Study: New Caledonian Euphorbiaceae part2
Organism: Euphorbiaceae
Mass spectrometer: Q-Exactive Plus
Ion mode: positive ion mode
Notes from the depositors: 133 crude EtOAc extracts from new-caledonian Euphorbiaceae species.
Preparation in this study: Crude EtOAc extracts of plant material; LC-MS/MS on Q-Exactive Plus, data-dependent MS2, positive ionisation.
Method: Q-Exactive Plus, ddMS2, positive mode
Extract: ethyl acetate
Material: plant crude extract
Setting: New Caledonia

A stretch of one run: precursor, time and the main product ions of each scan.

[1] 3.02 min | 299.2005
299.200 (69), 281.189 (45), 225.128 (35), 213.127 (100), 211.112 (56), 187.112 (66), 173.096 (29), 147.080 (31), 137.023 (20), 111.081 (24)

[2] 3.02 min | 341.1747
326.151 (15), 177.091 (69), 165.091 (18), 163.075 (19), 151.075 (88), 147.080 (14), 137.060 (100), 136.052 (9), 133.065 (55), 121.065 (10)

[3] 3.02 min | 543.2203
543.221 (100), 386.131 (11), 382.170 (32), 381.167 (86), 380.158 (10), 366.139 (4), 365.135 (4), 185.042 (16), 159.042 (27), 114.091 (4)

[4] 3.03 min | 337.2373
153.091 (100), 135.080 (16), 133.101 (26), 125.096 (15), 121.102 (21), 114.092 (20), 111.081 (33), 109.102 (18), 107.086 (33), 93.070 (21)

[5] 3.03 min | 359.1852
177.091 (21), 165.090 (6), 163.075 (8), 152.083 (22), 151.075 (91), 137.060 (100), 133.065 (16), 131.049 (8), 121.065 (25), 114.092 (6)

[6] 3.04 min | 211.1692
135.117 (79), 133.101 (27), 123.117 (23), 109.101 (100), 107.086 (32), 95.086 (44), 93.070 (25), 83.086 (35), 81.070 (32), 69.070 (29)

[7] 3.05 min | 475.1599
301.069 (31), 283.059 (24), 271.059 (44), 259.060 (95), 235.060 (78), 231.064 (25), 223.060 (29), 217.049 (19), 205.049 (100), 193.049 (26)

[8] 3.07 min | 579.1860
271.059 (4), 261.040 (22), 243.029 (5), 219.029 (23), 195.029 (85), 177.018 (5), 165.054 (4), 165.018 (7), 147.043 (5), 145.065 (100)

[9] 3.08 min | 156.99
133.974 (8), 126.955 (6), 125.002 (100), 116.005 (5), 115.964 (39), 106.992 (94), 97.008 (30), 78.997 (16), 74.938 (14), 53.940 (4)

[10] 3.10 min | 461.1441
311.091 (34), 287.055 (45), 269.044 (25), 257.044 (49), 245.044 (100), 221.044 (66), 217.049 (19), 209.044 (30), 191.033 (66), 179.033 (23)

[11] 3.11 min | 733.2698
339.086 (12), 297.077 (22), 279.049 (9), 261.038 (36), 245.116 (11), 243.029 (13), 219.028 (62), 217.122 (9), 195.028 (100), 147.044 (35)

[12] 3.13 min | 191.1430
191.143 (100), 173.132 (17), 150.951 (13), 147.117 (12), 135.080 (14), 121.101 (23), 121.065 (14), 107.086 (26), 105.963 (12), 95.049 (12)
